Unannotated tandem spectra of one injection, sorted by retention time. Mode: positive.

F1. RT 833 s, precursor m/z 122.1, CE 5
122.1:100 76.2:33 70.1:40

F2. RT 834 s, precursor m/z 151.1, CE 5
151.1:59 132.1:49 125.1:63 121.2:48 115.4:44 111.1:49 100.1:51 86.8:37 71.9:52 56.2:100

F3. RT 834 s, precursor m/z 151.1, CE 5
151.1:70 151.1:77 135.1:81 124.1:100 112.1:66 110.1:32 106.0:31 96.1:54 94.1:36

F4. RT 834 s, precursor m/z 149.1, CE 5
149.1:100 149.0:85 135.1:42 120.5:58 114.5:44 112.1:47 99.5:46 83.1:45 68.7:95 58.9:60

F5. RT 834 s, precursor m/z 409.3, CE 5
409.3:63 409.3:89 404.5:100 301.1:74 255.2:35 254.5:43 247.2:87 231.0:76 191.3:48 153.1:85

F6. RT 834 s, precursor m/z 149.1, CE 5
149.1:100 126.1:18 124.1:25 121.1:35 121.1:24 111.1:27 96.0:23 96.0:21 94.0:15 92.0:25

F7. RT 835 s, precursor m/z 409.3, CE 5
409.3:10 409.3:10 409.3:13 386.8:6 361.3:9 272.0:7 150.2:7 149.4:9 67.3:15 67.3:100

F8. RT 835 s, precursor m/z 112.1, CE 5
112.1:79 112.1:100 107.6:38 100.5:54 96.4:43 90.7:56 84.2:52 58.1:66 56.8:38 52.3:51

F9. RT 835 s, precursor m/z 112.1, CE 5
112.1:100 69.4:44 67.3:47

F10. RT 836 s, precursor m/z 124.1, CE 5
124.1:27 124.1:100 103.3:32 103.1:27 90.2:29 65.0:14 58.7:21 56.0:35 51.8:14 50.7:14

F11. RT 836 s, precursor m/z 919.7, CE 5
919.7:88 919.7:100 898.6:40 735.8:45 620.5:48 575.2:37 452.6:36 435.2:77 322.3:45 153.1:38

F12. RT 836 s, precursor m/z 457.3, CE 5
457.4:81 457.3:66 457.3:97 457.3:75 457.0:62 416.3:81 357.6:56 254.6:81 103.9:100 74.1:94

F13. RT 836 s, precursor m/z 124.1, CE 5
124.1:100 107.1:15 94.1:24 84.1:12

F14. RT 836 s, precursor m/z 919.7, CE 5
919.7:100 919.7:38 919.4:39 905.0:36 899.3:45 542.4:26 367.0:28 241.0:23 163.1:24 161.5:27

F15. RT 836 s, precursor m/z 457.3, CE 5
457.3:22 457.3:100 194.1:40 110.0:36 109.7:58 54.2:55

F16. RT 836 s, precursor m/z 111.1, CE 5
111.1:100 111.1:34 99.0:40 92.7:66 88.4:51 87.4:46 75.8:42 73.2:39 67.7:42 58.9:44

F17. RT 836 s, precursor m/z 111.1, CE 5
111.1:100 94.0:36 75.3:25 55.2:29

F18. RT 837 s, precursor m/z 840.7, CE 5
840.7:76 840.7:72 840.3:48 518.9:52 400.4:62 299.8:51 192.3:93 172.4:68 153.9:100 62.8:79

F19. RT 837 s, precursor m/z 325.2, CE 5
325.3:15 325.2:31 286.2:12 251.3:100 196.4:11 162.1:15 142.1:16 107.1:11 82.2:13 69.3:11

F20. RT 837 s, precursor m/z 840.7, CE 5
840.7:58 840.7:66 815.7:23 774.9:21 675.6:18 606.5:30 589.8:38 578.9:17 428.6:23 227.2:100

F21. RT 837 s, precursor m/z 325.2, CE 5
325.2:39 325.2:100 325.1:67 316.6:43 295.2:33 283.1:80 273.2:52 248.4:43 235.1:51 98.2:51

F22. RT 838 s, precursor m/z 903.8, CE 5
903.9:48 903.8:100 903.7:60 823.5:53 811.6:46 672.9:52 614.9:68 597.1:41 575.8:60 169.2:46

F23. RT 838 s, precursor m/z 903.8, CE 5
903.8:100 903.7:52 677.8:31 649.3:32 622.2:37 593.8:38 546.1:26 489.5:24 460.4:27 137.6:26

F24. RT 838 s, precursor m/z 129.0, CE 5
129.0:58 118.8:69 114.4:80 98.7:93 95.5:100 92.0:84 91.0:71 78.0:58 76.0:62 56.5:67

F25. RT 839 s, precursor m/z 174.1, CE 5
174.1:36 174.1:51 158.4:35 145.1:40 135.1:100 122.1:35 108.0:24 80.8:27 72.5:24 69.0:48

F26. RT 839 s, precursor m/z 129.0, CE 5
98.4:100

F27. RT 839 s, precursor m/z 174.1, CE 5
174.1:100 159.1:85 148.1:50 137.1:32 136.1:32 135.1:84 134.1:61 133.1:29 118.1:26 96.1:71

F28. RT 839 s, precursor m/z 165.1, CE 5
165.1:85 140.0:54 127.0:100 125.7:57 122.0:45 116.3:37 98.4:32 83.1:63 70.3:33 57.5:76

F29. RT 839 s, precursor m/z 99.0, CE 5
97.3:100 73.4:50

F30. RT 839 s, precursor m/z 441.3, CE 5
441.3:13 441.3:100 441.3:12 391.8:9 356.2:14 312.5:10 287.2:7 177.0:9 76.5:6 50.0:10

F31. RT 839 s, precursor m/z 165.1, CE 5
165.1:100 148.1:42 138.1:58 134.1:71 123.1:71 112.1:25 97.1:73 83.0:49 69.1:64

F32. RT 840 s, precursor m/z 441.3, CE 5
441.3:31 441.3:41 441.3:100 424.3:41 398.9:33 398.4:38 281.2:41 171.1:45 170.1:31 73.0:48

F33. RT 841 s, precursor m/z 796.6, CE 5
796.6:100 796.6:11 747.6:5 730.6:7 623.8:8 339.9:6 271.2:5 227.2:15 219.6:8 203.2:17

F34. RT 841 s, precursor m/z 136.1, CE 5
121.0:39 108.0:49 96.1:100 83.1:88 57.9:31

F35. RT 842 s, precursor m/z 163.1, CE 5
163.1:100 163.1:28 148.1:14 146.1:20 139.0:24 131.1:15 126.0:12 124.1:21 77.0:11

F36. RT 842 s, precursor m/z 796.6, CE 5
796.6:100 796.3:6 681.2:8 556.6:9 523.4:6 228.2:7 227.2:14

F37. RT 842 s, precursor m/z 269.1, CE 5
269.1:100 244.1:10 241.1:24 241.1:12 213.0:19 181.6:7 140.6:9 139.0:9 131.1:11 60.6:10

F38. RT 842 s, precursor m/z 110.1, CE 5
110.1:64 110.1:100 93.4:21 86.8:22

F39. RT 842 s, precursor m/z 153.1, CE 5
153.1:40 153.1:100 153.1:18 153.1:17 148.9:24 96.9:24 95.1:33

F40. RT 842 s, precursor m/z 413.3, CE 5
413.4:14 413.3:100 386.0:15 382.3:20 339.2:13 313.9:75 303.4:41 182.9:29 161.0:15 153.3:41

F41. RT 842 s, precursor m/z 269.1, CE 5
269.1:100 241.1:8 230.0:8 215.0:7 214.0:11 213.0:40 195.5:10 191.1:14 184.0:7 119.3:8

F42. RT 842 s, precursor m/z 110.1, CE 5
110.1:30 110.1:100 96.9:15 95.1:19 80.8:38 69.0:28 58.4:40

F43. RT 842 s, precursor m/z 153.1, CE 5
153.1:92 153.1:44 118.2:36 114.1:59 114.0:46 113.2:44 113.1:100 59.1:38

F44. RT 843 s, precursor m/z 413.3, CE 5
413.3:100 388.2:14 379.9:23 346.7:26 328.0:20 327.1:16 297.3:17 230.1:21 209.0:19 188.0:17

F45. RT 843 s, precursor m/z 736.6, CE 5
736.6:50 736.6:100 736.5:29 718.3:30 598.5:41 585.2:37 408.4:37 405.7:46 199.2:32 195.6:29

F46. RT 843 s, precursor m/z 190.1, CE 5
190.1:70 187.0:29 152.1:100 151.1:25 150.1:39 148.1:27 110.1:97

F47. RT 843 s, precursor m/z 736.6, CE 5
736.6:100 626.6:24 439.2:45 266.1:21 185.6:40 179.0:22 164.2:19 112.8:56 82.2:27

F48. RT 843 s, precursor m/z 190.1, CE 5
190.1:97 175.1:57 175.1:96 165.1:59 150.1:72 149.0:100 97.1:47 70.1:56 50.5:88

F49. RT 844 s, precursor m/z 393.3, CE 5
393.3:100 356.8:20 320.3:10 273.6:8 265.7:9 218.0:9 172.9:9 164.9:14 137.1:10 60.7:9

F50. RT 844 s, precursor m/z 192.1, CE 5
173.1:26 163.1:31 151.0:95 132.0:76 130.9:43 111.1:49 110.0:64 98.9:62 86.0:25 71.6:100

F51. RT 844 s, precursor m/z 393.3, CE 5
393.3:100 393.1:6 359.1:5 348.0:8 329.6:5 328.8:5 305.4:9 297.8:6 211.1:5 147.7:5

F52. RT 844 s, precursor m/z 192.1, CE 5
192.1:63 192.1:100 192.1:92 174.1:88 153.1:37 151.1:37 142.1:38 128.8:62 111.1:29 59.8:42

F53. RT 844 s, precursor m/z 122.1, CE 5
122.1:98 114.6:44 106.7:41 102.6:39 96.1:59 91.2:39 90.7:58 76.3:71 72.6:100 53.8:39

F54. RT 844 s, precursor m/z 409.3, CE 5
409.4:38 409.3:100 409.3:78 409.2:38 377.2:38 368.0:44 344.3:59 273.0:40 215.1:65 177.1:95

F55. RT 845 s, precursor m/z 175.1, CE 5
175.1:60 137.1:17 134.1:21 117.1:16 97.1:21 95.2:18 84.0:35 80.7:14 71.9:100 70.3:21

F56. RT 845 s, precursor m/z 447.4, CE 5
447.4:23 447.3:82 395.2:23 390.5:100 326.8:66 299.1:36 276.3:24 244.9:29 170.5:58 149.0:73

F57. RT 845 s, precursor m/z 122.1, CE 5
122.1:42 122.0:100 90.4:47 81.9:52

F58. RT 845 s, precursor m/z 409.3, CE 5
409.3:100 358.4:31 341.1:38 325.2:57 229.3:27 224.0:30 215.5:54 99.7:31 94.7:22 67.0:36

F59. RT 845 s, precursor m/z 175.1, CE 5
175.1:36 175.1:48 175.1:100 137.4:46 135.1:52 134.1:96 122.1:94 96.1:38 66.0:58 51.1:58

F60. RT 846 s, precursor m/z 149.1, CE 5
149.0:44 131.0:52 117.9:56 113.9:52 108.3:55 87.4:100 73.6:82 68.1:56 56.7:49 52.3:91

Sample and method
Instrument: Waters SYNAPT G2-S
